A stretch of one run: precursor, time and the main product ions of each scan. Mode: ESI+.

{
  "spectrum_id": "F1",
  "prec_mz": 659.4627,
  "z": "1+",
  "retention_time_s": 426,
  "mass_to_charge": [206.142, 214.098, 419.255, 420.266, 462.366, 491.287, 492.290, 659.464],
  "h": [0.006, 0.010, 0.081, 0.028, 0.005, 0.040, 0.018, 1.000]
}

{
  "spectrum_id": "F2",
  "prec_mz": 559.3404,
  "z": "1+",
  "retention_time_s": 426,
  "mass_to_charge": [95.050, 112.087, 127.021, 128.923, 149.096, 183.084, 188.977, 204.954, 222.965, 223.967, 224.960, 261.017, 279.027, 280.030, 281.023, 335.089, 336.092, 447.346],
  "h": [0.044, 0.039, 0.059, 0.059, 0.048, 0.024, 0.028, 0.068, 0.622, 0.053, 0.037, 0.030, 1.000, 0.147, 0.072, 0.170, 0.033, 0.022]
}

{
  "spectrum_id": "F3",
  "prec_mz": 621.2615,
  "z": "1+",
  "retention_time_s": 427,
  "mass_to_charge": [132.913, 223.118, 262.996, 263.021, 319.048, 319.084, 355.120, 397.012, 398.022, 399.008, 497.947, 611.992],
  "h": [0.030, 0.193, 0.031, 0.147, 0.031, 0.143, 0.030, 1.000, 0.169, 0.371, 0.027, 0.031]
}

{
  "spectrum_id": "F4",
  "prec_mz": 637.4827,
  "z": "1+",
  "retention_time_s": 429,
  "mass_to_charge": [177.130, 191.107, 219.102, 233.190, 234.193, 237.116, 293.153, 295.169, 349.216, 377.211, 395.222, 405.301, 433.274, 451.284, 563.409, 564.413, 619.472, 620.475],
  "h": [0.153, 0.145, 0.119, 0.646, 0.120, 0.114, 0.105, 0.249, 0.191, 0.116, 0.120, 0.130, 0.159, 0.126, 0.264, 0.136, 1.000, 0.569]
}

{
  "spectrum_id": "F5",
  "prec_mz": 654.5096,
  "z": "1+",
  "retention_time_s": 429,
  "mass_to_charge": [177.130, 191.109, 219.101, 233.190, 295.170, 349.216, 395.222, 405.303, 433.274, 451.283, 563.408, 564.412, 581.421, 619.472, 620.475, 621.477, 637.482, 638.487],
  "h": [0.100, 0.094, 0.083, 0.438, 0.207, 0.130, 0.097, 0.089, 0.098, 0.076, 0.177, 0.106, 0.093, 1.000, 0.578, 0.084, 0.149, 0.078]
}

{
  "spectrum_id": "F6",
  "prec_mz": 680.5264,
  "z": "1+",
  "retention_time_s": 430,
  "mass_to_charge": [177.130, 219.105, 233.190, 237.116, 273.189, 295.169, 349.218, 395.228, 405.302, 433.272, 451.283, 563.409, 564.414, 581.420, 619.472, 620.475, 621.492, 637.482],
  "h": [0.113, 0.095, 0.425, 0.089, 0.080, 0.179, 0.169, 0.079, 0.080, 0.116, 0.100, 0.179, 0.108, 0.137, 1.000, 0.448, 0.084, 0.117]
}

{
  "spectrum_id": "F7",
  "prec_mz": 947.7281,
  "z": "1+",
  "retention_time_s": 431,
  "mass_to_charge": [81.071, 83.087, 90.978, 95.087, 97.102, 109.103, 123.117, 135.117, 330.729, 351.758, 405.471, 575.514, 597.494, 690.744, 770.306, 879.739, 880.743, 881.763],
  "h": [0.071, 0.071, 0.024, 0.056, 0.025, 0.022, 0.021, 0.049, 0.019, 0.019, 0.020, 0.036, 0.069, 0.021, 0.021, 1.000, 0.685, 0.116]
}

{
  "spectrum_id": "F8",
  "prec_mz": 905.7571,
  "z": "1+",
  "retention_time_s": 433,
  "mass_to_charge": [81.071, 83.087, 95.087, 97.102, 99.082, 109.103, 117.092, 283.266, 459.422, 568.779, 601.534, 603.544, 604.542, 623.504, 624.506, 671.256, 784.974, 905.754],
  "h": [0.067, 0.040, 0.144, 0.052, 0.036, 0.046, 0.043, 0.059, 0.036, 0.038, 0.056, 0.038, 0.038, 0.203, 0.036, 0.035, 0.038, 1.000]
}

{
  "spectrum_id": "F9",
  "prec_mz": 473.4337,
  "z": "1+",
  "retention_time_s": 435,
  "mass_to_charge": [85.077, 91.963, 473.433],
  "h": [0.030, 0.017, 1.000]
}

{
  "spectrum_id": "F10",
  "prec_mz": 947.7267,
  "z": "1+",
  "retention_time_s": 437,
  "mass_to_charge": [79.055, 81.071, 83.087, 90.978, 93.071, 95.087, 97.102, 121.102, 135.118, 575.518, 577.525, 597.484, 598.497, 603.543, 625.533, 879.741, 880.744, 881.737],
  "h": [0.016, 0.046, 0.085, 0.037, 0.019, 0.069, 0.029, 0.052, 0.030, 0.094, 0.019, 0.120, 0.024, 0.024, 0.030, 1.000, 0.861, 0.117]
}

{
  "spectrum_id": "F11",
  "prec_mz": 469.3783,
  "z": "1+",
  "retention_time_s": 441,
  "mass_to_charge": [83.087, 95.087, 97.102, 104.972, 109.102, 111.118, 119.146, 123.118, 149.025, 247.246, 287.175, 288.181, 451.451, 452.463, 469.378],
  "h": [0.039, 0.027, 0.044, 0.040, 0.061, 0.027, 0.020, 0.038, 0.029, 0.022, 0.233, 0.039, 0.152, 0.106, 1.000]
}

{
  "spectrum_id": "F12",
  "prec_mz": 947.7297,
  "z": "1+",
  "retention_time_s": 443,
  "mass_to_charge": [81.071, 83.087, 90.978, 95.087, 97.102, 107.087, 109.102, 121.102, 135.118, 430.432, 575.516, 576.517, 597.487, 598.496, 625.523, 879.740, 880.743, 881.748],
  "h": [0.092, 0.069, 0.064, 0.067, 0.030, 0.029, 0.052, 0.025, 0.024, 0.019, 0.077, 0.027, 0.115, 0.025, 0.037, 1.000, 0.812, 0.139]
}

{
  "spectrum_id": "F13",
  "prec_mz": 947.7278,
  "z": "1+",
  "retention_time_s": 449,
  "mass_to_charge": [81.071, 83.087, 90.978, 93.071, 95.087, 97.102, 107.086, 109.102, 121.103, 135.118, 575.514, 597.497, 598.500, 603.545, 625.531, 879.740, 880.744, 881.749],
  "h": [0.067, 0.056, 0.023, 0.025, 0.081, 0.031, 0.018, 0.033, 0.024, 0.025, 0.076, 0.083, 0.061, 0.029, 0.054, 1.000, 0.667, 0.124]
}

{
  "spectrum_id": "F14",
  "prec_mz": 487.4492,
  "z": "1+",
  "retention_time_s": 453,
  "mass_to_charge": [82.991, 89.061, 90.978, 104.068, 298.165, 307.053, 310.764, 312.969, 487.449],
  "h": [0.228, 0.029, 0.037, 0.031, 0.037, 0.043, 0.030, 0.034, 1.000]
}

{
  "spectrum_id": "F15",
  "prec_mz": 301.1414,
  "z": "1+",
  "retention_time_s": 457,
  "mass_to_charge": [85.077, 95.061, 95.087, 97.077, 107.023, 110.072, 111.093, 112.087, 124.076, 137.062, 140.160, 151.100, 175.100, 177.115, 285.224],
  "h": [0.610, 0.679, 0.764, 0.686, 0.746, 0.917, 0.872, 0.688, 0.621, 0.632, 0.678, 1.000, 0.719, 0.691, 0.787]
}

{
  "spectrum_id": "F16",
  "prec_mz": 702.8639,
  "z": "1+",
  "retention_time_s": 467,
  "mass_to_charge": [80.949, 87.045, 90.977, 158.964, 216.906, 216.926, 226.930, 226.951, 227.957, 228.958, 294.943, 296.866, 306.898, 362.927, 430.920, 432.847, 456.252, 673.309],
  "h": [0.097, 0.016, 0.589, 0.579, 0.017, 0.077, 0.040, 1.000, 0.024, 0.019, 0.061, 0.143, 0.031, 0.162, 0.054, 0.023, 0.017, 0.017]
}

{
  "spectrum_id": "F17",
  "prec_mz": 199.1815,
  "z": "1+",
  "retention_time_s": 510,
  "mass_to_charge": [88.969, 100.076, 107.952, 114.973, 125.963, 128.951, 131.974, 135.945, 140.047, 146.961, 153.958, 155.975, 156.984, 158.961, 159.970, 177.956, 194.943, 199.181],
  "h": [0.177, 0.260, 0.102, 0.102, 0.106, 1.000, 0.141, 0.379, 0.243, 0.788, 0.311, 0.403, 0.090, 0.389, 0.098, 0.375, 0.196, 0.327]
}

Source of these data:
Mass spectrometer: Orbitrap (Q-Exactive)
Preparation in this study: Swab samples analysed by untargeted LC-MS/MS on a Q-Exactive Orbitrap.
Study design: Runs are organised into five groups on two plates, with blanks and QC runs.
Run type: pooled QC
